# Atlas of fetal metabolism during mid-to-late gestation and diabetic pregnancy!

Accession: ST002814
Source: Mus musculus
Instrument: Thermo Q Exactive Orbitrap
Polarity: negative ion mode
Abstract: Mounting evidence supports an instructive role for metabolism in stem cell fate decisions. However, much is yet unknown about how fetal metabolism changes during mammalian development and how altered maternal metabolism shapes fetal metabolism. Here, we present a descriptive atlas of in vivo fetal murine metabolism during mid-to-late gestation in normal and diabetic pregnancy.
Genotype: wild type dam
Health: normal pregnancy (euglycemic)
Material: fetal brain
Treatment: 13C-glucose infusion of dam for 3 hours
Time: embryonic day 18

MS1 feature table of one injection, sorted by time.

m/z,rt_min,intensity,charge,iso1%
288.908,6.86,6.2e4,-,-
418.111,6.86,6.1e4,-,-
247.050,6.86,6.1e4,-,-
346.071,6.86,5.9e4,-,-
246.019,6.86,5.5e4,-,-
280.103,6.86,5.0e4,-,-
381.084,6.86,4.3e4,-,-
96.994,6.86,4.0e4,-,-
229.032,6.86,3.7e4,-,-
139.983,6.86,3.7e4,-,-
216.992,6.86,3.3e4,-,-
211.930,6.86,3.2e4,-,-
373.098,6.86,2.9e4,-,-
382.995,6.86,2.9e4,-,-
174.977,6.86,2.6e4,-,-
379.015,6.86,2.5e4,-,-
287.911,6.86,2.4e4,-,-
246.961,6.86,2.4e4,-,-
382.033,6.86,2.3e4,-,-
212.927,6.86,2.2e4,-,-
250.050,6.86,2.2e4,-,-
189.076,6.86,2.0e4,-,-
401.093,6.86,1.9e4,-,-
319.003,6.91,1.8e5,-,-
185.011,6.91,1.6e5,-,-
321.001,6.91,1.6e5,-,-
311.108,6.91,1.2e5,-,-
256.049,6.91,1.1e5,-,-
144.005,6.91,1.1e5,-,-
74.023,6.91,1.1e5,-,-
118.016,6.91,1.0e5,-,-
118.063,6.91,1.0e5,-,-
114.029,6.91,9.6e4,-,-
178.005,6.91,9.4e4,-,-
227.088,6.91,8.8e4,-,-
300.001,6.91,6.8e4,-,-
118.045,6.91,6.7e4,-,-
295.053,6.91,6.2e4,-,-
209.066,6.91,5.5e4,-,-
344.109,6.91,5.3e4,-,-
274.177,6.91,5.2e4,-,-
97.003,6.91,5.2e4,-,-
318.012,6.91,4.3e4,-,-
195.039,6.91,4.2e4,-,-
158.033,6.91,4.0e4,-,-
191.048,6.91,4.0e4,-,-
500.125,6.91,3.9e4,-,-
278.063,6.91,3.8e4,-,-
171.076,6.91,3.8e4,-,-
349.063,6.91,3.8e4,-,-
118.053,6.91,3.6e4,-,-
184.988,6.91,3.2e4,-,-
228.063,6.91,3.2e4,-,-
118.032,6.91,2.8e4,-,-
313.003,6.91,2.7e4,-,-
321.047,6.91,2.5e4,-,-
173.044,6.91,2.4e4,-,-
227.041,6.91,2.2e4,-,-
276.094,6.96,1.5e5,-,-
292.016,6.96,1.3e5,-,-
259.091,6.96,1.3e5,-,-
300.129,6.96,1.2e5,-,-
299.024,6.96,1.2e5,-,-
226.959,6.96,9.9e4,-,-
72.008,6.96,9.7e4,-,-
449.114,6.96,9.2e4,-,-
302.072,6.96,8.5e4,-,-
226.984,6.96,8.1e4,-,-
227.036,6.96,7.6e4,-,-
245.006,6.96,7.5e4,-,-
195.081,6.96,7.5e4,-,-
288.120,6.96,7.3e4,-,-
226.986,6.96,7.3e4,-,-
385.115,6.96,7.1e4,-,-
377.001,6.96,6.2e4,-,-
226.903,6.96,6.0e4,-,-
429.088,6.96,5.4e4,-,-
421.027,6.96,5.2e4,-,-
368.124,6.96,4.7e4,-,-
158.042,6.96,4.4e4,-,-
179.018,6.96,4.2e4,-,-
229.083,6.96,3.9e4,-,-
228.955,6.96,3.6e4,-,-
248.070,6.96,3.4e4,-,-
119.047,6.96,2.9e4,-,-
94.992,6.96,2.8e4,-,-
228.981,6.96,2.8e4,-,-
158.030,6.96,2.3e4,-,-
149.044,7.02,1.7e5,-,-
375.153,7.02,1.7e5,-,-
401.056,7.02,1.6e5,-,-
294.069,7.02,1.6e5,-,-
119.034,7.02,1.3e5,-,-
414.138,7.02,1.2e5,-,-
118.035,7.02,1.2e5,-,-
443.120,7.02,8.8e4,-,-
223.049,7.02,8.8e4,-,-
195.122,7.02,8.3e4,-,-
195.041,7.02,8.2e4,-,-
194.977,7.02,7.7e4,-,-
201.070,7.02,7.1e4,-,-
198.060,7.02,6.9e4,-,-
218.042,7.02,6.5e4,-,-
118.054,7.02,6.3e4,-,-
322.094,7.02,6.3e4,-,-
366.120,7.02,6.1e4,-,-
328.124,7.02,5.3e4,-,-
221.066,7.02,5.0e4,-,-
399.094,7.02,4.8e4,-,-
177.039,7.02,4.5e4,-,-
332.044,7.02,4.4e4,-,-
405.124,7.02,4.3e4,-,-
375.114,7.02,4.3e4,-,-
343.050,7.02,4.2e4,-,-
391.109,7.02,3.9e4,-,-
172.072,7.02,3.6e4,-,-
195.062,7.02,2.6e4,-,-
242.079,7.07,1.9e5,-,-
309.093,7.07,1.4e5,-,-
304.134,7.07,1.2e5,-,-
182.935,7.07,1.1e5,-,-
433.112,7.07,1.0e5,-,-
381.072,7.07,1.0e5,-,-
118.015,7.07,6.4e4,-,-
210.033,7.07,6.2e4,-,-
357.067,7.07,5.0e4,-,-
192.987,7.07,4.8e4,-,-
134.044,7.07,4.7e4,-,-
487.147,7.07,4.3e4,-,-
442.124,7.07,3.5e4,-,-
429.151,7.07,3.3e4,-,-
263.070,7.07,3.1e4,-,-
226.048,7.12,1.6e5,-,-
297.972,7.12,1.1e5,-,-
299.101,7.12,1.0e5,-,-
427.125,7.12,7.5e4,-,-
383.099,7.12,6.8e4,-,-
643.248,7.12,6.2e4,-,-
190.031,7.12,6.1e4,-,-
78.957,7.12,5.7e4,-,-
143.034,7.12,5.4e4,-,-
242.051,7.12,4.8e4,-,-
88.003,7.12,4.8e4,-,-
195.058,7.12,4.7e4,-,-
175.060,7.12,3.2e4,-,-
236.004,7.17,9.8e4,-,-
152.995,7.17,8.4e4,-,-
333.060,7.17,5.8e4,-,-
230.019,7.17,4.3e4,-,-
152.043,7.22,1.3e5,-,-
231.098,7.22,1.3e5,-,-
637.195,7.22,1.1e5,-,-
183.030,7.22,1.0e5,-,-
314.018,7.22,9.6e4,-,-
631.141,7.22,8.9e4,-,-
182.898,7.27,1.2e5,-,-
294.028,7.27,1.1e5,-,-
88.030,7.27,1.0e5,-,-
392.200,7.27,8.7e4,-,-
88.049,7.27,8.4e4,-,-
130.045,7.27,8.3e4,-,-
168.042,7.27,8.3e4,-,-
254.033,7.27,7.6e4,-,-
341.149,7.27,6.8e4,-,-
125.987,7.27,5.2e4,-,-
277.058,7.32,1.8e5,-,-
87.007,7.32,1.7e5,-,-
886.204,7.32,1.4e5,-,-
310.125,7.32,1.3e5,-,-
106.979,7.32,1.1e5,-,-
319.078,7.32,1.0e5,-,-
248.979,7.32,1.0e5,-,-
249.066,7.32,8.4e4,-,-
128.006,7.32,8.3e4,-,-
767.243,7.32,8.0e4,-,-
81.951,7.32,7.6e4,-,-
757.131,7.32,7.5e4,-,-
93.971,7.32,5.8e4,-,-
207.989,7.32,5.5e4,-,-
197.974,7.32,4.9e4,-,-
88.043,7.32,4.7e4,-,-
279.076,7.32,4.4e4,-,-
337.088,7.37,1.4e5,-,-
334.044,7.37,1.0e5,-,-
130.076,7.37,9.3e4,-,-
276.131,7.37,9.3e4,-,-
88.047,7.37,9.2e4,-,-
638.171,7.37,7.6e4,-,-
88.030,7.37,7.4e4,-,-
228.080,7.37,7.2e4,-,-
751.076,7.37,6.8e4,-,-
130.081,7.37,5.9e4,-,-
88.050,7.37,5.7e4,-,-
273.000,7.37,4.6e4,-,-
130.100,7.42,1.8e5,-,-
71.012,7.42,1.2e5,-,-
556.122,7.42,1.2e5,-,-
874.093,7.42,1.1e5,-,-
131.034,7.42,1.1e5,-,-
183.028,7.42,1.0e5,-,-
